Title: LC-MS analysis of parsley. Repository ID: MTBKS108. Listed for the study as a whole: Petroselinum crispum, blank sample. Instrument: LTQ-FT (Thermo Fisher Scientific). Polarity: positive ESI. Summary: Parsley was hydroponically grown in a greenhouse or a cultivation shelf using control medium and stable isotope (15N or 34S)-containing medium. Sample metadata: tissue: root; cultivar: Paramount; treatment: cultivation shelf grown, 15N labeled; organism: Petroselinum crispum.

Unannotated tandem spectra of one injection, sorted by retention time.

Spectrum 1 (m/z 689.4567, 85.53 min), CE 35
671.5031  100
507.3459  36
670.7021  32
467.5334  31
657.9134  29
628.5096  26
485.0012  23
656.6960  22
645.3018  22
481.4747  19
677.4203  16
495.4120  16
378.7666  14
489.2373  13
589.2822  12
449.5306  11
400.3035  11
473.4562  11

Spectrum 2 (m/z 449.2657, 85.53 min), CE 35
395.3966  100
433.3712  70
381.4177  54
380.3552  20
338.3285  18
423.4803  17
407.4196  13
420.4337  12
402.4102  11
339.2773  11
419.3009  11
309.2704  9
283.1837  9
379.3411  9
325.1730  9
366.2845  9
301.3545  8
353.3988  8

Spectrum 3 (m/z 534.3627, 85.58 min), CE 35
499.3401  100
355.1971  74
516.5910  67
434.4615  60
433.3998  44
515.4052  27
517.3506  13
337.3276  12
487.7712  10
506.4375  10
245.2424  10
505.2828  8
436.4021  8
435.4548  7
263.2794  7
451.3282  7
449.4692  6
452.4335  6

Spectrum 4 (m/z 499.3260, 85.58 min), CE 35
337.3552  100
481.3266  47
445.3632  36
463.3960  29
371.2849  20
263.2371  14
353.3731  13
245.2804  12
407.2976  8
389.3939  7
427.4552  6
329.3432  6
335.2745  6
201.1017  4
379.3935  4
343.2975  4
399.2568  4
311.2058  4

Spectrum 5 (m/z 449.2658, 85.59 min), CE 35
395.3514  100
433.3596  60
381.4202  48
423.4558  20
380.3048  16
420.4070  13
402.4591  12
394.7121  12
338.3647  11
309.2372  11
366.3279  10
283.2433  10
379.2910  9
353.3434  9
339.3426  9
407.3573  8
321.3017  7
301.1346  7

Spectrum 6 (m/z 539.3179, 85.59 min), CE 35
259.1244  100
495.3454  89
521.3936  78
409.4962  68
377.2709  65
203.0722  65
411.4674  55
503.4197  50
520.5761  26
408.6844  20
363.2528  20
185.1253  19
391.4337  17
493.7451  11
327.3979  10
309.3255  10
481.4152  10
478.8049  10

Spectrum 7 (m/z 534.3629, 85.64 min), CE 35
499.4242  100
355.1764  64
433.3413  45
516.6837  41
434.3609  40
337.3917  11
263.2690  6
488.9505  5
474.3279  5
245.2020  4
497.5916  4
436.4935  4
403.3614  4
344.3754  4
384.2561  4
487.2769  3
343.2209  3
271.1703  3

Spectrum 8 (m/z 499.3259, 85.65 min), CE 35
337.3006  100
481.3760  45
445.4868  35
463.4611  28
371.3556  22
353.2509  14
245.2733  11
389.4508  9
335.3716  8
427.5197  7
305.3316  7
347.3894  7
365.4309  6
201.1883  5
317.3521  5
319.2217  5
407.2982  4
183.0258  4

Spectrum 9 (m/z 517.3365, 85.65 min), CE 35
499.5215  100
498.7759  26
481.4023  21
463.2296  15
299.3322  11
305.3212  10
485.1798  9
398.2891  9
443.2416  7
445.4637  7
483.2761  7
473.1719  7
489.2861  6
355.3497  6
387.3975  6
454.1551  6
455.0689  6
507.8608  6

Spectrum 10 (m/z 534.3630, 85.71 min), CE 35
499.3994  100
355.1922  53
434.4061  50
433.3840  48
516.7295  34
337.4133  12
515.4195  12
343.2401  8
335.2158  4
435.4131  4
245.2703  4
409.3533  4
339.2959  4
505.4394  3
488.3660  3
458.0842  3
344.3712  2
487.4588  2

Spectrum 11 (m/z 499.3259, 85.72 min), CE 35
337.3458  100
481.2968  40
445.4006  35
463.4434  29
371.4159  23
353.3615  15
263.3324  14
245.3059  12
389.3155  8
365.3615  8
427.4274  7
305.2824  7
347.3963  6
407.3546  6
379.4390  5
343.3675  5
261.3212  5
391.3882  4

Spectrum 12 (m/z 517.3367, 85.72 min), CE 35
499.3912  100
481.2481  14
459.3296  13
498.5950  9
367.2372  8
292.2654  8
443.2158  7
265.1721  7
429.2861  6
427.1213  6
485.2855  6
295.1046  6
503.2213  6
329.3396  5
251.0584  5
473.3124  5
351.9510  5
415.2817  4

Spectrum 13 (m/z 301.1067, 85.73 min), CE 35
233.0814  100

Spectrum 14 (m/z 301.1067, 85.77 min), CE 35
233.0455  100

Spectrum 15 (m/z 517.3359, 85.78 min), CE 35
499.3185  100
253.0646  16
489.4650  16
481.3213  12
471.0263  11
485.3047  9
407.4734  8
353.3757  8
387.2521  8
443.7115  7
371.3661  7
421.4111  7
427.3206  6
459.4081  5
305.2715  5
346.1437  5
369.1671  4
281.2985  4

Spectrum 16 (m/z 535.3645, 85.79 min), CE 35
434.3296  100
499.3670  67
500.4116  52
517.4295  49
435.4742  48
516.7961  42
473.2574  40
433.4496  36
355.1768  31
356.2411  27
503.6140  26
447.4044  18
518.1356  17
461.4691  16
489.3702  15
337.4034  14
291.1204  14
359.0084  13

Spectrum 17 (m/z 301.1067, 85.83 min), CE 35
233.0385  100

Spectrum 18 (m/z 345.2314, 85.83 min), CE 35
285.2794  100
327.2394  42
245.1242  34
247.2102  29
187.0579  26
207.0820  21
273.2393  18
201.0553  15
229.1330  12
173.1538  11
246.1500  10
235.1212  10
261.2368  9
309.3573  9
299.1923  8
194.9395  8
231.1329  8
221.1552  8

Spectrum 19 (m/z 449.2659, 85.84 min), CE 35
337.3400  100
431.1374  43
169.0106  7
245.1855  4
302.2265  3
187.0392  2

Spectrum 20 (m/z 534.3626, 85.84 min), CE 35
517.3183  100
499.3345  89
434.4054  78
500.2790  55
516.6691  54
473.3666  51
354.9836  49
475.2254  38
435.2952  34
338.1441  29
356.2642  27
345.1951  26
461.4351  24
507.4934  23
350.6863  22
433.3832  21
504.5367  21
342.3318  20

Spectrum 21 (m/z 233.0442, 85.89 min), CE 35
172.9739  100
218.0074  90
205.0252  14
189.0357  5

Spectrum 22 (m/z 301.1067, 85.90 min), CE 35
233.0741  100
234.0756  10

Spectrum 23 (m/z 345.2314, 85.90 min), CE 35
285.2071  100
327.2948  39
245.1314  36
187.0948  27
247.2272  26
207.1553  22
273.2365  14
201.1510  14
229.0679  13
309.2567  11
235.0932  11
173.0330  10
299.2161  9
246.1215  9
221.1727  9
261.1743  9
195.1371  7
231.2142  7

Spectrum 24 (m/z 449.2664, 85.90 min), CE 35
337.3433  100
431.2007  46
169.0568  7
263.1351  6
430.3193  5
302.3607  3
421.3164  2
303.1196  2
186.9767  2
420.2999  2

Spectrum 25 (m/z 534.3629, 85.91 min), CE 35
517.3780  100
499.3652  59
500.4499  52
473.2369  39
355.2800  36
356.1694  23
503.2761  19
516.4872  19
361.2101  12
477.2806  12
489.0986  12
518.2557  12
435.4763  11
281.8361  10
447.3802  10
470.3505  10
433.2985  9
331.4003  8

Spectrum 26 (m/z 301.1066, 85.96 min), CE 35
233.0619  100
234.0591  18

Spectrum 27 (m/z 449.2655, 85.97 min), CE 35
337.3501  100
431.2879  41
169.1053  7
430.4529  7
263.2878  5
302.3314  4
420.0470  2

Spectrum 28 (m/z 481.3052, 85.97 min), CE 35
463.2470  100
339.3602  73
419.3100  6
435.3005  3
464.2915  3
407.3812  2
418.6956  2

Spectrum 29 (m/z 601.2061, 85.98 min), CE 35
407.1761  100
555.4272  97
439.0887  68
583.5228  68
586.4810  41
428.2051  39
450.4636  39
582.5837  27
569.6611  19
368.3708  19
557.1169  17
516.4358  16
301.0674  15
585.6877  15
533.0175  13
470.9225  12
416.9582  12
515.7444  12

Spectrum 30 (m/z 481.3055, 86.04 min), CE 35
339.3190  100
463.4493  98
462.7891  40
419.2175  8
437.2586  6
435.1178  5
448.2313  2
289.1792  2
447.2685  2
309.2753  2
